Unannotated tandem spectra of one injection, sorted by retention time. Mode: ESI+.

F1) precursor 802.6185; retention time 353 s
140.0683	100
184.0736	25
377.3061	6
417.2977	39
681.5429	96
685.5403	8
699.5494	5
715.5533	20
740.6145	10
802.6182	39

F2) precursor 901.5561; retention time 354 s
83.0861	4
97.1014	5
485.2337	10
499.2147	13
501.2267	9
503.2446	5
515.2454	11
517.2242	18
527.2113	5
529.2233	16
531.2419	29
535.2339	7
545.2191	75
559.2344	12
562.2274	6
563.2688	24
573.2171	17
577.2458	5
591.2613	52
605.2399	100
622.2563	7
623.2490	67

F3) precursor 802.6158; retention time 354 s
86.0971	4
140.0683	100
184.0735	27
377.3067	5
417.2979	32
681.5435	97
685.5400	8
715.5518	17
740.6160	9
802.6180	38

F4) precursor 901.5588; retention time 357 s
83.0861	5
485.2344	7
486.2072	4
499.2142	15
501.2273	6
503.2556	8
515.2479	8
517.2262	16
527.2062	6
529.2216	12
531.2391	34
535.2365	5
536.2410	5
545.2184	77
559.2332	12
563.2682	24
573.2155	17
591.2612	55
605.2400	100
622.2654	9
623.2502	64
901.5663	6

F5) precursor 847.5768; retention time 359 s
395.2242	4
423.2168	17
451.2523	5
481.2241	5
495.2398	10
496.2458	6
541.2833	6
568.2687	27
569.2761	100
847.5775	51

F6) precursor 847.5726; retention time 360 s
423.2175	15
451.2499	5
495.2387	10
496.2446	5
541.2800	8
568.2691	25
569.2763	100
847.5770	53

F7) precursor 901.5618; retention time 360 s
485.2341	11
486.2055	4
499.2132	13
501.2286	8
503.2501	7
515.2454	13
517.2245	14
519.2373	6
529.2241	11
531.2399	39
535.2365	7
545.2183	73
559.2356	16
563.2679	36
573.2123	16
591.2609	65
605.2401	100
622.2775	6
623.2509	61
901.5661	6

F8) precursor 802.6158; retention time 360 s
95.0862	6
140.0684	100
184.0736	30
326.3416	4
339.2870	5
341.3052	7
377.3053	5
417.2969	32
605.5555	5
622.6130	13
681.5427	94
685.5359	7
699.5437	4
715.5499	22
740.6230	11
802.6191	44

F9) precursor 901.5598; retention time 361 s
83.0863	5
97.1016	5
459.2188	5
475.2101	4
485.2354	13
486.2075	4
499.2121	15
501.2342	6
503.2492	6
515.2455	14
517.2238	19
529.2268	15
531.2397	47
535.2335	9
536.2424	5
545.2183	77
555.1995	4
559.2336	21
563.2680	33
573.2131	18
577.2520	4
591.2615	70
605.2400	100
622.2601	7
623.2510	57
901.5657	6

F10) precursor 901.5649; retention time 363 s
83.0863	5
475.2120	5
485.2348	13
486.2063	5
491.2311	4
499.2112	12
501.2297	5
503.2519	9
515.2439	17
517.2245	18
519.2398	4
529.2255	12
531.2396	56
535.2357	6
536.2422	6
545.2184	77
559.2350	22
563.2681	42
573.2126	16
590.2531	4
591.2610	79
605.2399	100
622.2701	10
623.2521	63
901.5714	6

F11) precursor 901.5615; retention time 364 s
83.0861	5
459.2188	5
471.2168	5
485.2337	17
486.2059	5
499.2134	17
501.2271	6
503.2475	13
515.2454	17
517.2249	16
519.2397	5
527.2073	5
529.2241	16
531.2397	62
535.2345	5
536.2414	7
545.2184	83
549.2477	5
559.2354	24
562.2228	5
563.2677	44
573.2136	19
590.2433	4
591.2611	88
605.2402	100
622.2701	9
623.2524	65
901.5707	5

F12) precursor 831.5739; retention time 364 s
184.0736	19
421.2389	10
465.2304	6
479.2447	8
494.2679	10
552.2750	15
553.2824	90
651.6497	9
831.5768	100

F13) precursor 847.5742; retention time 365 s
423.2178	16
451.2485	6
495.2379	11
496.2468	7
541.2826	6
568.2675	24
569.2762	100
847.5775	50

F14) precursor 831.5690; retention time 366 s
184.0737	14
421.2381	8
449.2697	5
465.2263	8
479.2451	7
494.2698	6
552.2750	16
553.2820	100
651.6466	6
831.5775	100

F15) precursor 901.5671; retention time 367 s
475.2126	5
485.2368	12
486.2054	5
489.2303	4
499.2120	15
501.2287	8
503.2498	13
515.2438	19
517.2235	17
529.2240	11
531.2395	58
535.2377	8
536.2398	7
545.2184	73
559.2342	24
563.2672	48
573.2126	19
591.2609	90
605.2398	100
622.2724	8
623.2552	54
901.5672	6

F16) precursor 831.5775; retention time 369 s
184.0730	8
421.2415	6
465.2283	9
479.2440	8
494.2682	9
552.2727	18
553.2818	100
651.6468	6
831.5764	88

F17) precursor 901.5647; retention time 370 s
97.1015	6
459.2188	7
475.2114	5
485.2347	21
486.2060	4
499.2140	16
501.2266	8
502.2550	5
503.2476	11
515.2454	19
517.2247	18
519.2401	7
529.2225	15
531.2396	65
535.2348	10
536.2421	6
541.2200	4
545.2187	79
549.2478	5
559.2334	32
562.2211	5
563.2673	57
573.2141	17
591.2607	100
605.2397	97
622.2736	10
623.2542	58
901.5733	6

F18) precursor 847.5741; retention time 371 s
423.2171	17
451.2487	5
481.2237	4
495.2378	9
496.2448	6
541.2822	8
568.2678	26
569.2762	100
847.5764	45

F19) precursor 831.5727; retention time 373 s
184.0741	6
421.2394	11
465.2278	10
479.2419	8
480.2528	4
494.2680	9
552.2725	19
553.2814	100
651.6492	5
831.5765	89

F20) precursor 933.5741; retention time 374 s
288.3158	8
481.2230	19
501.2244	16
503.2462	100
517.2181	11
518.2244	12
519.2390	54
535.2269	11
537.2519	17
550.2598	9
551.2690	11
563.2283	12
565.2448	8
566.2468	13
567.2565	42
568.2661	26
578.2494	12
581.2409	26
595.2549	29
620.8263	8
622.2416	13
623.2466	34
637.2634	24
654.2692	15
655.2763	91
775.5176	9
901.5480	21
933.5632	23

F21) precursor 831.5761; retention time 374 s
184.0734	9
421.2393	11
465.2316	10
479.2464	8
494.2692	9
552.2725	18
553.2817	100
831.5766	96

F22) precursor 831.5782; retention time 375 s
184.0742	6
421.2403	9
465.2285	10
479.2446	5
494.2667	10
552.2750	16
553.2814	100
651.6507	5
831.5765	84

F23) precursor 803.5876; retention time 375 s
81.0703	4
140.0683	22
434.2484	6
435.2538	15
437.2350	6
449.2719	4
462.2825	4
495.2741	15
507.2758	35
524.2772	18
525.2055	5
525.2866	100
682.5444	20
785.5802	5
803.5842	78

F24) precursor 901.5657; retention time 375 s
97.1017	5
475.2150	6
485.2354	15
486.2083	6
499.2138	13
501.2328	6
503.2509	14
515.2461	19
517.2247	17
519.2384	4
529.2243	15
531.2402	52
535.2339	6
536.2399	6
545.2191	70
549.2485	4
559.2354	22
563.2664	43
573.2144	16
591.2611	93
605.2404	100
622.2720	8
623.2552	58
901.5616	6

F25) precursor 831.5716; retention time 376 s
184.0738	7
421.2395	9
465.2285	8
479.2444	8
494.2697	6
552.2759	18
553.2816	100
651.6476	7
831.5768	91

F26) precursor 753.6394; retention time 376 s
144.1021	14
145.1059	4
162.1131	4
236.1494	78
237.1526	25
252.1444	9
457.3723	5
471.3911	5
474.3797	4
475.3841	6
482.3849	3
483.3908	5
488.3948	6
489.3994	10
497.4071	4
500.3961	4
501.3979	9
514.4107	3
515.4152	7
753.6439	100

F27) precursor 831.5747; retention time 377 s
184.0734	8
421.2385	12
465.2273	9
479.2468	8
494.2658	9
552.2735	18
553.2816	100
651.6475	7
831.5771	84

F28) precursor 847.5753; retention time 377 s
423.2172	17
451.2495	7
495.2397	11
496.2462	5
541.2798	8
568.2682	25
569.2761	100
847.5767	50

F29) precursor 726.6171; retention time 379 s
144.1022	16
162.1127	6
236.1493	99
252.1448	9
456.3717	11
470.3920	8
474.3783	16
484.3985	5
488.4012	14
502.4076	8
726.6212	100

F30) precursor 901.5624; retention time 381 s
459.2188	6
485.2348	16
486.2054	6
491.2265	5
499.2133	13
501.2285	7
503.2510	16
515.2446	19
517.2245	14
519.2393	7
529.2268	13
531.2395	54
535.2343	7
536.2388	7
541.2233	5
545.2184	70
559.2344	25
563.2673	46
573.2141	15
579.2741	4
591.2608	90
605.2405	100
622.2737	8
623.2542	63
901.5710	9

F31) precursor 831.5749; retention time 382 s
184.0740	8
421.2401	10
449.2728	4
465.2270	9
479.2463	7
480.2547	5
494.2703	6
552.2734	16
553.2817	100
651.6494	6
831.5780	85

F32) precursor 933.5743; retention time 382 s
78.9203	6
83.0861	7
107.8829	6
168.1983	6
380.0347	6
481.2245	18
501.2285	13
503.2457	100
519.2401	51
525.2693	7
537.2507	13
563.2297	18
566.2474	12
567.2583	30
568.2664	20
577.2463	9
581.2399	34
594.2408	7
595.2534	36
605.2394	13
619.2568	8
622.2438	9
623.2554	29
637.2623	18
654.2714	11
655.2773	70
901.5363	22

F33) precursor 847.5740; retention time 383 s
423.2175	14
451.2504	7
495.2386	8
496.2463	6
509.2526	4
541.2825	7
568.2679	24
569.2762	100
847.5787	49

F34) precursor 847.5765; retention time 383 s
423.2176	18
451.2502	7
481.2209	4
495.2381	9
496.2464	6
541.2814	7
568.2672	25
569.2759	100
847.5786	54

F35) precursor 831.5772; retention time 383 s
184.0733	9
421.2396	9
449.2701	4
465.2300	10
479.2436	11
494.2673	8
552.2739	21
553.2814	98
651.6486	5
831.5775	100

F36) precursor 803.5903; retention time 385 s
140.0683	27
141.0720	4
418.3007	7
434.2453	7
435.2563	17
437.2344	6
449.2725	5
451.2494	5
462.2789	5
463.2855	4
495.2766	12
507.2755	35
524.2769	18
525.2870	100
682.5475	28
716.5518	5
785.5791	7
803.5832	91

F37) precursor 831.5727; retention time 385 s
184.0735	7
421.2375	12
465.2295	8
479.2428	7
494.2690	6
552.2744	18
553.2814	100
651.6453	7
831.5771	91

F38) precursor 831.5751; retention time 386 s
184.0737	6
421.2388	9
465.2278	7
479.2466	7
494.2657	8
552.2731	20
553.2815	100
651.6483	6
831.5771	84

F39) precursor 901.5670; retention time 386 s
459.2155	6
485.2362	15
486.2065	6
499.2143	13
501.2304	6
503.2514	14
515.2463	17
517.2220	13
519.2383	7
529.2217	11
531.2399	56
535.2346	6
536.2410	5
545.2186	75
549.2458	4
555.2018	5
559.2354	23
563.2684	45
564.2590	5
573.2153	18
579.2721	4
591.2606	89
605.2397	100
622.2739	11
623.2554	62
901.5670	7

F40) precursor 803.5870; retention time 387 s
140.0683	29
417.3003	6
418.3026	8
421.2401	5
435.2542	22
437.2336	11
463.2859	5
495.2745	17
507.2758	41
524.2809	20
525.2863	100
682.5476	25
716.5522	4
803.5844	89

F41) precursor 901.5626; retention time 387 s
475.2065	5
485.2340	15
486.2056	5
491.2289	7
499.2179	10
501.2299	6
503.2504	11
515.2452	19
517.2237	17
519.2386	6
529.2232	16
531.2400	59
535.2369	9
536.2419	7
541.2219	5
545.2186	88
549.2484	6
555.2027	5
559.2341	25
563.2680	51
573.2142	20
579.2747	6
590.2469	5
591.2609	100
605.2398	98
622.2756	12
623.2550	68
901.5657	9

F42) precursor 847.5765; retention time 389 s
423.2180	18
451.2500	6
481.2267	5
495.2379	10
496.2484	7
509.2564	5
541.2853	8
568.2670	26
569.2762	100
847.5803	55

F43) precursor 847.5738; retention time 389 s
423.2172	15
451.2493	6
495.2409	8
496.2468	6
541.2811	6
568.2691	21
569.2761	100
847.5786	59

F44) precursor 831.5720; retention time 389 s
184.0742	7
421.2382	10
449.2708	5
465.2286	8
479.2489	6
494.2703	8
552.2745	16
553.2813	100
651.6541	4
831.5770	92

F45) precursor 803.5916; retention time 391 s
140.0682	28
417.2954	6
418.3036	7
421.2400	5
433.2421	5
434.2468	4
435.2531	16
437.2355	7
463.2862	4
495.2764	15
506.2690	5
507.2748	33
524.2786	15
525.2866	100
623.6146	4
682.5464	28
716.5549	5
785.5702	5
803.5857	82

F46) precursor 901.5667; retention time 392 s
485.2346	13
486.2056	5
499.2120	15
501.2349	4
503.2531	10
515.2449	17
517.2238	17
529.2234	11
531.2398	56
535.2319	7
536.2409	7
545.2180	74
555.2026	5
559.2336	24
563.2667	47
573.2125	17
591.2607	87
605.2394	100
622.2632	10
623.2541	61
901.5610	10

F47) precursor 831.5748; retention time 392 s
184.0739	8
421.2381	11
465.2279	9
479.2462	8
480.2520	4
494.2704	8
552.2726	20
553.2817	97
651.6503	8
831.5771	100

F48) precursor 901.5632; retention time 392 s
83.0862	4
459.2179	5
485.2344	12
486.2045	5
490.2246	4
499.2125	13
501.2278	9
503.2513	12
515.2457	18
517.2240	16
519.2380	6
529.2249	13
531.2394	53
535.2330	6
536.2408	8
545.2183	74
549.2460	4
559.2333	23
562.2190	5
563.2666	49
573.2117	16
579.2639	4
590.2463	5
591.2612	89
605.2400	100
622.2657	9
623.2544	66
901.5656	7

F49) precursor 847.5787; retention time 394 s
423.2173	16
451.2491	7
481.2260	5
495.2380	10
496.2502	4
541.2836	7
568.2670	26
569.2756	100
847.5807	58

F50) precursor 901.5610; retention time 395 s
475.2075	4
485.2351	16
486.2065	5
491.2177	5
499.2135	14
501.2327	8
503.2555	13
515.2456	23
517.2219	20
519.2427	4
529.2255	14
531.2399	56
535.2321	10
536.2432	8
545.2187	79
549.2458	5
559.2333	22
562.2203	5
563.2679	47
564.2560	5
573.2120	18
579.2717	5
590.2499	5
591.2609	87
605.2400	100
622.2735	13
623.2562	67
901.5683	9

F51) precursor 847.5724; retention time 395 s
423.2168	18
451.2512	6
495.2401	14
496.2487	6
509.2536	5
541.2809	6
568.2681	28
569.2758	100
847.5804	60

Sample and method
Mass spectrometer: Q Exactive
Preparation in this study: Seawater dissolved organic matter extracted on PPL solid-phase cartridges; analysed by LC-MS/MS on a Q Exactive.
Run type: pooled QC
Dataset: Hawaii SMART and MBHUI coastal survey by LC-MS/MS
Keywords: DOM, Hawaii, Non-targeted LC-MS/MS
